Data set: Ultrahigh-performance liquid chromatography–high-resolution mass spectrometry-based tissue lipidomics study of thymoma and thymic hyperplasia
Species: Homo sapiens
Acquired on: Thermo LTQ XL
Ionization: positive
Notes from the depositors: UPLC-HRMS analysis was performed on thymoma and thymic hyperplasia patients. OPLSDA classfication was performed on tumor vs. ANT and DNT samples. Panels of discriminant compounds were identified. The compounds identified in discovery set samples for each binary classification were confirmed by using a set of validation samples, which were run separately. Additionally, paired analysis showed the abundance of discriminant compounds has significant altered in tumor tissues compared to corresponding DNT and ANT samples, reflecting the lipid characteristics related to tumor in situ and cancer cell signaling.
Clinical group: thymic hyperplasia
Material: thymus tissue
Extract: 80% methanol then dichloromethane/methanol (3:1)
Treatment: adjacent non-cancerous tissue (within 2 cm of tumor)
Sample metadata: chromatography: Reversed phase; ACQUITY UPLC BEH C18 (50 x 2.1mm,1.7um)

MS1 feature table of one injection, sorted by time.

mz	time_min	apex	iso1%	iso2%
103.111	5.00	3.2e4	-	-
726.530	5.00	3.2e4	36	-
369.352	5.02	3.4e4	-	-
764.543	5.02	3.0e4	51	-
1170.746	5.02	1.7e4	68	-
542.441	5.03	2.9e4	31	-
814.558	5.03	2.7e4	39	-
570.471	5.03	1.4e4	44	-
774.564	5.05	6.0e4	43	-
742.537	5.05	2.7e4	-	-
701.584	5.07	2.9e4	44	-
701.535	5.07	2.6e4	-	-
856.584	5.08	8.4e4	46	16
727.575	5.08	3.1e4	37	-
540.498	5.08	2.7e4	35	-
182.637	5.08	1.1e4	-	-
752.519	5.10	4.0e4	40	-
808.509	5.10	2.2e4	-	-
743.540	5.10	1.6e4	-	-
839.509	5.10	1.1e4	-	-
730.510	5.11	3.7e4	53	-
360.323	5.11	3.4e4	-	-
355.368	5.11	1.9e4	-	-
914.493	5.11	1.1e4	-	-
311.014	5.13	9.5e4	-	-
382.332	5.13	2.4e4	22	-
793.555	5.13	1.2e4	-	-
223.149	5.13	1.1e4	-	-
105.042	5.14	9.1e4	-	-
628.551	5.14	1.8e4	34	-
422.761	5.14	1.7e4	-	-
386.377	5.14	1.7e4	-	-
712.491	5.14	1.4e4	55	-
809.513	5.14	1.3e4	-	-
336.326	5.14	1.3e4	-	-
267.983	5.14	1.2e4	-	-
370.256	5.14	1.2e4	-	-
633.505	5.14	1.1e4	-	-
788.522	5.16	5.0e4	55	-
250.956	5.16	3.7e4	-	-
806.492	5.16	3.1e4	-	-
198.077	5.16	2.9e4	-	-
433.367	5.16	2.7e4	35	-
434.323	5.16	2.3e4	31	-
259.966	5.16	1.6e4	-	-
251.144	5.16	1.3e4	-	-
356.352	5.16	1.2e4	-	-
836.539	5.16	1.2e4	-	-
384.746	5.16	1.1e4	-	-
746.512	5.17	3.1e4	27	-
806.480	5.17	2.3e4	-	-
792.551	5.17	2.0e4	-	-
428.388	5.17	1.7e4	-	-
795.514	5.17	1.6e4	54	-
1144.318	5.17	1.6e4	-	-
438.346	5.17	1.6e4	-	-
875.544	5.17	1.3e4	-	-
1168.323	5.17	1.2e4	-	-
409.017	5.17	1.1e4	-	-
778.535	5.19	8.6e4	40	-
807.599	5.19	4.7e4	30	-
807.537	5.19	4.4e4	26	-
757.582	5.19	2.3e4	-	-
201.896	5.19	1.3e4	-	-
1192.821	5.19	1.2e4	-	-
429.533	5.19	1.2e4	-	-
850.534	5.19	1.2e4	-	-
794.509	5.19	1.2e4	-	-
747.514	5.19	1.2e4	-	-
1194.313	5.19	1.1e4	126	-
806.352	5.19	1.1e4	143	-
757.525	5.20	2.3e4	25	-
807.514	5.20	2.2e4	38	-
844.523	5.20	2.2e4	57	-
990.524	5.20	1.9e4	47	-
912.514	5.20	1.5e4	-	-
201.645	5.22	2.3e4	-	-
199.951	5.22	2.2e4	-	-
384.360	5.22	2.1e4	-	-
962.529	5.22	1.7e4	50	-
189.141	5.22	1.5e4	-	-
799.794	5.22	1.2e4	-	-
756.630	5.23	2.4e4	35	-
806.665	5.23	2.2e4	57	-
807.655	5.23	2.2e4	-	-
111.091	5.23	1.8e4	-	-
802.535	5.23	1.7e4	62	-
807.627	5.23	1.7e4	-	-
476.409	5.23	1.6e4	44	-
338.333	5.23	1.6e4	-	-
679.566	5.23	1.5e4	-	-
199.947	5.23	1.5e4	-	-
756.479	5.23	1.4e4	-	-
756.502	5.25	2.1e4	-	-
806.470	5.25	1.9e4	-	-
756.642	5.25	1.4e4	-	-
766.573	5.25	1.3e4	-	-
429.524	5.25	1.2e4	-	-
806.718	5.25	1.2e4	-	-
756.465	5.25	1.1e4	60	-
184.073	5.26	5.7e4	-	-
130.159	5.26	2.5e4	-	-
756.601	5.26	2.3e4	-	-
756.656	5.26	1.1e4	-	-
738.507	5.28	3.4e4	52	-
584.560	5.28	1.6e4	-	-
783.563	5.29	6.7e4	-	-
174.160	5.31	8.3e4	-	-
116.143	5.31	4.7e4	-	-
103.123	5.31	3.4e4	-	-
122.096	5.31	2.1e4	-	-
780.529	5.34	3.4e4	54	-
780.506	5.34	1.5e4	-	-
806.545	5.36	3.9e4	-	-
780.590	5.36	3.6e4	51	-
125.107	5.36	2.1e4	-	-
692.522	5.37	6.8e4	34	9
721.585	5.39	5.0e4	38	-
436.341	5.39	2.5e4	36	-
115.123	5.39	1.2e4	-	-
689.515	5.39	1.1e4	-	-
100.288	5.40	3.0e4	-	-
198.084	5.40	2.0e4	-	-
782.605	5.42	8.8e4	-	-
782.532	5.43	4.8e4	-	-
782.477	5.43	2.4e4	40	-
782.369	5.45	1.6e4	-	-
783.541	5.46	5.9e4	31	-
384.337	5.46	2.2e4	41	-
429.512	5.46	1.2e4	-	-
756.636	5.46	1.2e4	-	-
804.550	5.48	6.2e4	57	-
195.645	5.48	2.7e4	19	-
199.953	5.48	2.0e4	-	-
785.596	5.48	1.8e4	-	-
195.896	5.48	1.2e4	-	-
820.523	5.49	1.9e4	56	-
783.626	5.49	1.9e4	-	-
338.335	5.49	1.2e4	-	-
782.646	5.51	4.0e4	49	-
198.080	5.51	2.9e4	-	-
782.443	5.51	1.5e4	72	-
696.475	5.51	1.3e4	-	-
782.750	5.51	1.2e4	-	-
199.956	5.51	1.2e4	-	-
782.484	5.52	2.2e4	-	-
782.667	5.52	1.9e4	-	-
756.625	5.52	1.7e4	-	-
782.709	5.52	1.7e4	-	-
756.502	5.52	1.7e4	53	-
782.425	5.52	1.6e4	47	-
783.528	5.52	1.5e4	-	-
799.801	5.52	1.1e4	-	-
718.538	5.54	9.9e4	41	7
756.535	5.54	9.0e4	-	-
756.525	5.54	5.5e4	-	-
784.511	5.54	4.8e4	41	-
756.593	5.54	3.9e4	-	-
757.585	5.54	2.8e4	-	-
806.600	5.54	2.1e4	-	-
756.507	5.54	2.0e4	44	-
782.693	5.54	1.7e4	-	-
782.461	5.54	1.7e4	-	-
784.617	5.54	1.2e4	-	-
244.191	5.54	1.1e4	-	-
715.575	5.55	4.8e4	45	-
929.593	5.57	1.2e4	-	-
199.948	5.58	1.5e4	-	-
782.537	5.60	5.2e4	-	-
791.540	5.60	1.4e4	-	-
810.526	5.61	6.3e4	45	-
791.561	5.61	2.9e4	-	-
840.573	5.61	2.1e4	-	-
782.629	5.61	2.1e4	-	-
760.576	5.61	1.1e4	-	-
198.080	5.63	2.5e4	-	-
928.589	5.63	2.2e4	-	-
624.417	5.63	1.2e4	-	-
788.542	5.64	1.6e4	-	-
384.336	5.64	1.5e4	-	-
734.497	5.64	1.4e4	-	-
794.568	5.66	7.2e4	48	11
113.107	5.66	2.0e4	-	-
790.558	5.68	5.8e4	-	-
816.573	5.68	2.1e4	-	-
457.436	5.68	1.8e4	-	-
814.556	5.68	1.3e4	57	-
630.509	5.71	1.5e4	39	44
384.360	5.72	1.8e4	-	-
756.598	5.74	3.0e4	68	-
1193.804	5.74	2.7e4	-	-
782.524	5.74	2.4e4	-	-
586.437	5.74	1.8e4	43	-
631.495	5.74	1.3e4	52	-
756.517	5.75	2.9e4	-	-
836.542	5.75	2.0e4	-	-
757.533	5.75	1.6e4	-	-
338.333	5.75	1.2e4	-	-
356.316	5.75	1.1e4	-	-
783.623	5.75	1.1e4	-	-
